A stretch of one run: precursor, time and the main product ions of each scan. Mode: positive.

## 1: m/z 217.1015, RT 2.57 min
m/e;rel. int.
134.0587;100
121.0624;45
217.1028;18
135.0640;15
159.1219;13
116.0495;12
163.1098;11
189.0965;9
103.0549;8
134.0112;8
93.0667;8
127.0362;7
152.0720;7
174.0506;7
159.0708;6
189.1595;5
201.1549;4

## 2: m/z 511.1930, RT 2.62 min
m/e;rel. int.
511.1959;100
161.1286;18
159.1172;15
245.0798;14
467.2015;14
221.1268;12
251.1272;12
335.0893;11
177.0562;10
495.1585;10
265.0906;10
281.0172;10
509.1884;10
226.0721;9
203.0308;9
185.0743;9
496.1384;8
427.2668;8

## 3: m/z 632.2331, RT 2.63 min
m/e;rel. int.
264.1214;100
632.2313;62
265.1265;9
207.0655;7
629.7014;7
219.0896;7
266.1295;6
318.1008;6
334.2338;5
264.0703;5
325.1002;5
630.2314;5
304.0849;5
329.0450;5
212.1135;5
523.1580;4
157.0025;4
161.8491;4

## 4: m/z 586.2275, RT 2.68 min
m/e;rel. int.
380.1674;100
586.2260;96
261.0739;41
583.2686;23
207.0619;21
218.1198;21
423.1307;20
203.0643;16
352.0836;15
420.6552;13
486.1453;13
583.1057;13
286.1942;11
109.1034;11
175.0378;11
434.1561;11
505.2809;11
163.0531;10

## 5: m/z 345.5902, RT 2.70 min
m/e;rel. int.
105.0326;100
279.0365;98
224.1028;61
237.0262;51
183.1129;42
303.0917;36
219.0175;27
280.0381;19
255.0102;17
285.0686;17
170.0379;16
177.0492;14
212.9988;13
321.0400;12
213.0805;12
191.0166;11
221.0071;11
337.0839;11

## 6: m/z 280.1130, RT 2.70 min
m/e;rel. int.
263.0910;100
203.0727;37
191.0295;17
187.0371;11
268.0758;9
175.1082;9
201.0599;7
259.0362;7
193.1214;7
232.0565;6
119.0182;6
248.9403;6
251.0193;6
264.0867;6
103.0034;6
145.0988;6
169.9291;6
215.0665;6

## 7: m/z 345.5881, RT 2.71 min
m/e;rel. int.
105.0329;100
224.1039;84
279.0391;47
237.0244;29
303.0942;25
201.0084;23
261.0271;19
183.1092;17
255.0374;16
106.0370;16
158.9956;13
195.0119;13
219.0170;13
213.0062;11
337.0562;11
321.0448;11
212.0414;10
225.1070;9

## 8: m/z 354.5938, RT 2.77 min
m/e;rel. int.
343.0863;100
303.0846;56
334.0781;39
237.0250;31
325.0742;25
120.9132;24
177.0528;23
261.0409;19
201.0055;16
275.0244;15
127.0379;15
251.0656;15
263.0128;15
203.0238;14
304.0915;14
95.0872;14
332.0715;14
207.0675;13

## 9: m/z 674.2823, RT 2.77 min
m/e;rel. int.
213.0922;100
674.2802;53
207.0664;24
303.0859;19
214.0957;16
357.1381;14
375.1479;13
230.0913;10
185.0889;9
198.0632;9
405.1497;9
97.0315;8
116.0317;8
577.6006;8
147.0688;8
226.0634;8
170.9985;8
172.0816;8

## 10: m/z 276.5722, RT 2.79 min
m/e;rel. int.
207.0639;100
203.0210;45
175.0383;42
222.0448;41
256.0596;34
161.0098;21
265.0635;21
221.0310;19
231.0517;18
147.0441;16
179.0194;13
119.0473;12
124.9889;11
263.0451;10
185.0115;9
143.0041;7
177.0065;6
158.9987;6

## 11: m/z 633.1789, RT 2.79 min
m/e;rel. int.
633.1816;100
207.0632;10
630.1723;8
331.0981;7
476.1159;6
630.6815;5
304.0917;4
303.0876;4
631.1638;4
377.0649;3
329.1394;3
451.1595;3
208.0669;2
630.2294;2
121.0281;2
630.6389;2
369.0870;2
483.1147;2

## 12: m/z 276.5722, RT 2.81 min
m/e;rel. int.
207.0654;100
256.0583;37
222.0461;32
175.0372;31
203.0226;29
265.0638;27
161.0114;24
147.0438;15
263.0417;13
124.9891;13
179.0245;11
185.0105;11
221.0287;11
177.0024;9
176.0403;9
231.0511;9
158.9912;8
208.0669;7

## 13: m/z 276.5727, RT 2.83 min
m/e;rel. int.
207.0654;100
256.0579;79
203.0213;62
175.0396;49
222.0465;48
143.0007;31
203.0721;23
263.0490;20
179.0198;18
221.0324;17
265.0597;17
257.9693;17
147.0419;17
234.9488;15
245.0304;15
98.9748;14
252.9588;14
132.0198;13

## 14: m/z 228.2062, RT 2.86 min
m/e;rel. int.
183.1482;100
175.0400;92
214.0582;42
155.0826;41
156.1376;41
185.9668;28
213.0558;28
228.2094;27
160.1200;23
149.0597;22
159.9711;22
193.0438;21
187.0467;19
201.0471;18
131.0546;17
146.0717;17
169.0458;17
188.0403;17

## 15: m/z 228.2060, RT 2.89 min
m/e;rel. int.
183.1481;100
175.0378;88
228.2041;48
199.0381;45
201.0548;37
213.0535;31
223.0725;30
156.1410;27
159.0450;25
211.0730;25
175.0768;22
186.9567;22
183.0798;20
146.9539;20
195.0580;20
169.0652;19
194.0528;18
126.0265;17

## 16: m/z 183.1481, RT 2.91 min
m/e;rel. int.
183.1496;100
156.1347;82
157.1433;31
142.9850;15
159.9684;15
155.0524;15
163.9574;14
137.0926;13
167.0892;13
133.0432;13
138.0307;13
177.0484;10
162.0077;9
179.0349;9
174.9806;8
162.0532;7
164.9426;7
113.9630;7

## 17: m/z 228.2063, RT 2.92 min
m/e;rel. int.
175.0356;100
189.0558;36
170.0743;30
208.9817;27
159.0871;25
163.0144;24
171.1135;24
173.0569;24
184.0878;22
129.0685;21
201.0508;21
213.0549;21
178.0671;20
186.9631;20
200.0802;20
97.0663;20
187.0378;20
187.0725;20

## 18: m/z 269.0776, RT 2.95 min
m/e;rel. int.
269.0775;100
199.0645;11
158.9988;10
194.0526;8
239.9313;8
177.2226;7
206.0600;7
215.1171;7
219.0198;7
253.0093;6
261.0562;6
202.0279;5
225.1259;5
252.1338;5
220.1057;5
230.0882;5
267.1432;5
211.0782;4

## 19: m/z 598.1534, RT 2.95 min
m/e;rel. int.
273.0571;100
272.0908;82
580.1429;58
596.1995;46
598.1482;27
581.1458;19
177.0338;18
273.0923;17
451.0984;17
274.0626;15
258.0348;12
306.0723;12
257.0674;10
305.0281;8
582.1440;7
231.0444;7
240.0766;6
130.0503;5

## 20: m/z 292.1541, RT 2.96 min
m/e;rel. int.
280.0899;100
237.0268;12
281.0928;11
229.0892;8
271.0872;7
172.0428;5
263.0195;5
251.0632;5
216.0640;5
272.0624;5
292.1536;5
177.0492;4
219.0168;4
257.0614;4
193.0276;4
219.0614;4
227.9316;4
235.0706;4

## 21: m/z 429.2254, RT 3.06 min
m/e;rel. int.
429.2285;100
411.2174;90
393.2074;60
305.1884;48
159.0791;37
323.1911;31
177.0511;29
157.1015;20
412.2130;20
251.1615;20
145.0594;19
289.1554;18
333.1905;18
341.0692;18
427.2155;18
249.1202;15
303.3269;15
145.0511;15

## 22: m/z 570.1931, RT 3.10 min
m/e;rel. int.
570.2006;100
508.2024;16
275.0908;15
567.2343;13
347.0970;12
567.2667;11
567.2965;11
274.0713;10
487.2443;10
212.0415;9
285.0978;9
135.1153;9
229.0854;9
181.0467;8
427.1557;8
568.2514;8
462.2691;8
221.1926;8

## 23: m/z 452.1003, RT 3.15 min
m/e;rel. int.
203.0683;100
245.0791;34
175.0389;19
204.0719;17
452.1004;11
187.0367;8
288.0839;6
205.0851;6
369.1469;5
246.0848;4
167.1023;4
208.0274;4
311.1544;4
190.0140;3
449.1695;3
247.0920;3
176.0453;3
188.0437;2

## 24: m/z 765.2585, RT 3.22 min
m/e;rel. int.
701.2143;100
702.2168;37
719.2286;27
483.2031;26
439.2133;19
762.2864;18
703.2111;15
501.2128;15
761.2860;14
519.1726;13
519.2252;13
589.2111;12
440.2217;11
421.2011;11
529.1812;11
720.2209;11
581.1680;9
561.2339;9

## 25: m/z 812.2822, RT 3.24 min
m/e;rel. int.
789.2676;100
807.2832;62
790.2816;27
808.2943;21
207.0663;18
553.2502;14
224.1078;14
791.2589;13
409.2005;13
796.2820;12
581.2014;11
177.0539;9
589.1944;9
267.1429;8
375.1387;8
206.0640;8
208.0663;8
539.1877;8

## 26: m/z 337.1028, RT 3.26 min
m/e;rel. int.
337.1020;100
285.0740;16
275.0492;16
302.9110;14
179.0753;13
298.1078;13
282.0915;13
145.0286;12
191.0952;12
139.0410;12
190.0606;12
224.1097;12
300.2530;12
242.1237;11
297.1251;11
165.0910;11
288.1207;11
161.0564;10

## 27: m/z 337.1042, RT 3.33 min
m/e;rel. int.
337.1002;100
233.0813;14
214.1277;11
253.1044;11
183.1386;10
232.1178;10
215.0946;10
303.1115;10
241.0761;10
255.1761;8
280.0568;8
285.0988;8
259.0341;8
279.1651;8
109.0278;8
250.1095;7
305.1186;7
312.9272;7

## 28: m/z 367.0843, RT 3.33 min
m/e;rel. int.
203.0683;100
245.0772;19
175.0348;16
177.0017;11
303.0841;10
242.1057;10
273.1074;10
191.0612;8
283.9992;8
117.0333;8
209.1074;8
356.1110;8
187.0392;7
345.7792;7
161.1003;7
183.0497;7
346.0617;7
213.9928;6

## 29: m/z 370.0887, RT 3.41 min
m/e;rel. int.
370.0855;100
207.0637;20
368.1680;14
325.0747;6
350.1357;6
359.1302;6
351.0995;5
342.0368;5
320.8814;4
352.8579;4
256.0978;4
297.1197;4
278.1056;4
353.1955;4
191.0242;4
222.0344;4
157.0576;4
294.9426;4

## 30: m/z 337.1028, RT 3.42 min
m/e;rel. int.
337.1007;100
273.0834;12
264.9114;10
290.1196;10
81.0338;10
294.9059;10
257.0411;9
105.0288;8
138.0523;8
335.1258;8
162.0595;8
298.2894;8
189.0241;8
241.1119;8
207.0655;8
237.0426;7
314.9113;7
335.1826;7

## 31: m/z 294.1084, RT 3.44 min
m/e;rel. int.
294.1065;100
274.1436;23
202.0968;19
241.1178;16
180.0500;15
98.9669;11
203.0667;11
111.0432;10
128.9901;10
216.0450;10
269.0710;10
291.0290;10
257.1310;10
199.0808;9
233.0851;9
172.0792;9
257.0608;9
127.0392;8

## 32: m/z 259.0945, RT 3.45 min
m/e;rel. int.
259.0972;100
229.0474;14
252.9567;12
205.0509;8
217.0494;7
227.0706;6
234.9485;5
189.0533;5
230.0515;5
243.1001;4
236.9456;4
244.0732;4
188.0717;4
226.0666;3
243.1656;3
231.0757;3
161.0602;3
201.0538;3

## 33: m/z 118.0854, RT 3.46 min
m/e;rel. int.
118.0851;100
100.1095;9

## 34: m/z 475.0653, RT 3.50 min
m/e;rel. int.
475.0652;100
267.0641;17
203.0703;16
175.0381;13
285.0713;11
473.2339;10
459.2706;9
371.0579;7
133.1047;7
257.0672;5
351.1531;5
143.0039;5
203.0302;5
377.2481;5
247.1163;5
359.0843;5
413.1907;5
145.1009;5

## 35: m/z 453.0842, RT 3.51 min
m/e;rel. int.
203.0692;100
245.0780;42
204.0718;12
246.0813;11
187.0404;11
288.0877;10
453.0806;8
175.0400;5
203.0342;4
85.0524;3
290.0937;3
289.0858;3
380.1557;3
450.1280;3
451.1455;3
247.0903;3
360.1681;3
147.0734;3

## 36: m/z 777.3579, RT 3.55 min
m/e;rel. int.
777.3610;100
224.1029;26
312.1919;19
183.1492;17
207.0623;13
211.1422;13
294.1796;13
242.1113;10
243.1176;9
179.0676;8
335.1353;8
105.0307;8
749.3714;8
760.3559;7
233.0957;7
175.0397;6
136.0774;6
775.2708;6

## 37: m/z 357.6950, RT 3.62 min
m/e;rel. int.
136.0746;100
169.1324;50
308.1613;41
285.1534;24
335.1898;22
210.1212;16
208.1513;15
300.1591;14
309.0843;14
119.0654;14
195.1156;14
299.6709;14
349.1113;12
307.0573;12
197.1250;12
275.1138;12
213.0520;11
238.1067;11

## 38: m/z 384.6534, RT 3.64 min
m/e;rel. int.
384.6535;100
348.6554;14
363.0845;12
349.1441;12
105.0335;12
383.0776;11
280.0103;10
278.1113;10
350.9860;10
147.1187;9
189.0878;9
179.0645;9
248.9659;9
294.0604;9
363.1442;9
128.9851;8
173.0354;8
187.0458;8

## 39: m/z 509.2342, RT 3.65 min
m/e;rel. int.
509.2369;100
176.0694;47
245.0757;46
493.1338;37
244.1320;32
289.0497;26
189.0520;20
243.1034;20
262.1442;19
261.1105;14
258.0762;13
290.0552;9
465.2319;9
378.6621;8
452.8592;7
244.1018;7
161.1379;7
507.2245;7

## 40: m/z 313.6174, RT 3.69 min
m/e;rel. int.
250.1042;100
259.1057;79
229.0970;73
176.0253;65
241.0965;42
284.0961;40
245.0917;37
249.0943;35
149.0596;34
183.1157;34
238.1029;34
257.0780;34
268.1207;33
224.1027;32
263.0906;32
145.1002;31
119.0841;31
168.0559;30

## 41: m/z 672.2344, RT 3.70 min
m/e;rel. int.
649.2118;100
650.2175;49
457.1921;38
545.2001;35
631.2097;32
499.1985;27
632.2079;15
507.1651;14
604.2138;13
525.1829;13
383.1554;13
603.2064;12
517.1979;11
621.2213;11
526.1712;11
543.1923;11
587.2145;11
241.2024;10

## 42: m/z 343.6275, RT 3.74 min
m/e;rel. int.
259.1086;100
271.1163;88
289.1209;75
229.1027;69
272.1012;62
250.1062;58
280.1127;52
219.1040;40
98.9736;37
238.1007;37
241.1022;36
116.9869;35
183.1111;29
232.0967;28
95.0833;28
263.0954;28
254.0912;28
215.0854;27

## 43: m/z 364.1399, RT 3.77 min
m/e;rel. int.
250.1018;100
229.0973;86
272.0970;79
289.1165;75
259.1064;74
220.0888;71
302.1069;64
98.9717;61
301.1284;61
341.1248;59
241.1006;48
238.1048;46
116.9823;45
280.1162;45
245.0896;44
281.1061;42
263.0919;39
258.1060;38

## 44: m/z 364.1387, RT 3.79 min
m/e;rel. int.
272.0991;100
259.1087;91
293.1111;61
280.1114;58
263.0930;56
250.1015;51
238.1039;47
98.9736;45
241.0968;41
229.0968;39
220.0915;35
332.1183;34
235.1470;33
171.1196;31
116.9849;30
345.0767;30
195.0166;28
175.0351;27

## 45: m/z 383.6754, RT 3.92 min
m/e;rel. int.
383.6729;100
177.0520;6
369.1737;6
217.0965;6
221.1064;5
374.6812;5
182.0532;4
361.1692;4
189.0380;4
218.1052;4
299.1396;4
363.0828;4
216.0627;4
304.1371;4
355.1715;4
322.1497;3
368.6811;3
276.1033;3

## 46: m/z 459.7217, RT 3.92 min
m/e;rel. int.
459.7231;100
446.2219;5
360.6732;4
309.0845;4
245.1288;3
353.6670;3
388.1684;3
290.8178;3
383.1694;3
151.0815;3
376.1732;3
233.0930;3
450.4330;3
357.1206;3
452.2044;3
377.7022;2
451.7238;2
283.1301;2

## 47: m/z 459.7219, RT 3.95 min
m/e;rel. int.
459.7232;100
445.7211;5
243.0950;4
199.1087;3
317.1213;3
345.1535;3
410.2118;2
417.1720;2
142.0785;2
365.6659;2
453.5378;2
380.0816;2
175.0412;2
237.1225;2
318.1288;2
384.9180;2
261.0507;2
439.1846;2

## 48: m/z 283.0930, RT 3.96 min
m/e;rel. int.
283.0952;100
213.0415;51
156.0784;34
198.0896;24
268.1331;15
216.9553;12
254.0613;12
170.1308;11
128.0636;9
253.0176;8
124.9931;8
175.1391;8
221.1807;7
170.0712;7
182.0995;7
115.0745;7
121.0659;7
144.0899;7

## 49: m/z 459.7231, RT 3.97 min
m/e;rel. int.
459.7229;100
186.0974;7
389.1866;7
423.1250;6
445.7235;6
274.0707;6
219.1003;6
457.2231;6
446.7270;5
443.7213;5
243.1000;5
337.6512;5
146.0724;5
274.0948;5
450.7159;5
345.2160;5
91.0574;5
122.0282;4

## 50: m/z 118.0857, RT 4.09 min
m/e;rel. int.
118.0842;100
96.9948;7

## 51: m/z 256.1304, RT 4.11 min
m/e;rel. int.
256.1311;100
226.0815;27
229.0480;15
237.9773;13
225.1119;12
240.1023;12
252.9485;12
241.0891;12
227.0725;10
213.9139;8
180.0676;7
243.9144;7
200.9159;7
230.9203;7
224.1664;7
234.9409;7
252.9215;7
140.0933;6

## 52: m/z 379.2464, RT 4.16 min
m/e;rel. int.
379.2478;100
277.1767;81
360.1743;17
278.1767;15
320.6722;15
259.1682;14
359.0439;13
287.0764;12
377.1855;11
259.0919;11
296.1353;11
267.0655;10
265.1216;9
349.1831;9
301.0995;9
351.1724;9
163.0016;9
348.1560;9

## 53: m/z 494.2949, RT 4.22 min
m/e;rel. int.
494.2961;100
431.2321;23
242.0443;17
273.0703;16
432.2332;16
479.1420;16
329.0528;14
392.1851;14
421.1544;14
474.6531;13
488.8498;13
378.1857;12
213.0462;12
213.1470;12
428.1663;12
288.9236;12
367.0686;12
462.1679;12

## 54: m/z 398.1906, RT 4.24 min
m/e;rel. int.
398.1888;100
389.1908;8
364.6754;7
351.1404;7
318.1020;6
294.0982;6
206.0734;6
349.3429;5
223.0631;5
264.2129;5
271.9133;5
343.1336;5
119.0252;5
374.6823;5
387.1664;5
156.9127;5
367.9522;4
385.8837;4

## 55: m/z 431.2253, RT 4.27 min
m/e;rel. int.
431.2290;100
111.0448;30
169.0852;23
187.0980;20
373.1837;18
227.1233;15
245.1464;15
101.0582;11
228.1257;8
129.0519;7
401.0951;7
173.0447;6
205.1544;6
376.1448;6
196.1100;5
373.0518;5
179.0273;5
177.0078;5

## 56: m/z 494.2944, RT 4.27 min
m/e;rel. int.
494.2942;100
217.1269;15
184.9520;14
256.1014;14
265.0736;13
482.8455;12
107.0891;12
191.0312;11
265.0532;11
387.8770;11
483.1399;11
309.1984;11
291.1741;10
312.0860;10
166.0145;9
113.0582;9
168.9758;9
340.1773;9

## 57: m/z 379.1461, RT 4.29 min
m/e;rel. int.
347.1245;100
325.1320;50
307.1196;49
316.1238;49
177.0039;19
158.9964;18
98.9728;10
338.1209;9
219.0181;8
328.1345;6
359.1333;5
277.1763;5
290.1216;5
195.0094;5
134.9922;4
283.1736;4
356.1407;4
189.0084;4

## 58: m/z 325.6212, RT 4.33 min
m/e;rel. int.
291.0941;100
238.0850;54
97.9917;41
282.0982;33
198.0584;32
251.0927;29
303.1113;29
292.1095;22
233.0869;20
257.0801;20
95.0127;18
263.9067;18
189.0544;16
176.0476;15
272.1102;15
285.0919;14
221.0822;14
315.0902;14

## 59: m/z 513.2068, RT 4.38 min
m/e;rel. int.
513.2119;100
203.0681;21
511.1374;12
511.1910;12
481.7376;10
192.0950;10
345.1474;10
120.0558;8
155.0879;8
133.9697;8
465.9130;8
468.2249;8
279.0257;7
213.0155;7
150.0992;7
187.0726;7
381.0693;7
95.0157;6

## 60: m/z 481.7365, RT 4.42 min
m/e;rel. int.
481.7387;100
472.7319;16
473.2397;8
149.0590;8
466.7330;5
474.7401;5
476.7206;5
251.0561;5
219.1746;4
369.3660;4
402.6565;4
167.0676;4
295.1202;4
439.2133;4
417.1592;4
305.1400;3
368.1519;3
467.2093;3

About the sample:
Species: Citrus sinensis
MS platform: maXis 4G
Preparation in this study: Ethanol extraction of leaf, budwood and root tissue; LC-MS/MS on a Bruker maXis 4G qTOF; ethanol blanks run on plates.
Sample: extract: ethanol; genotype: rootstock Swingle; material: Roots; disease rating: 5; strain: Valencia scion; setting: orchard grove
Data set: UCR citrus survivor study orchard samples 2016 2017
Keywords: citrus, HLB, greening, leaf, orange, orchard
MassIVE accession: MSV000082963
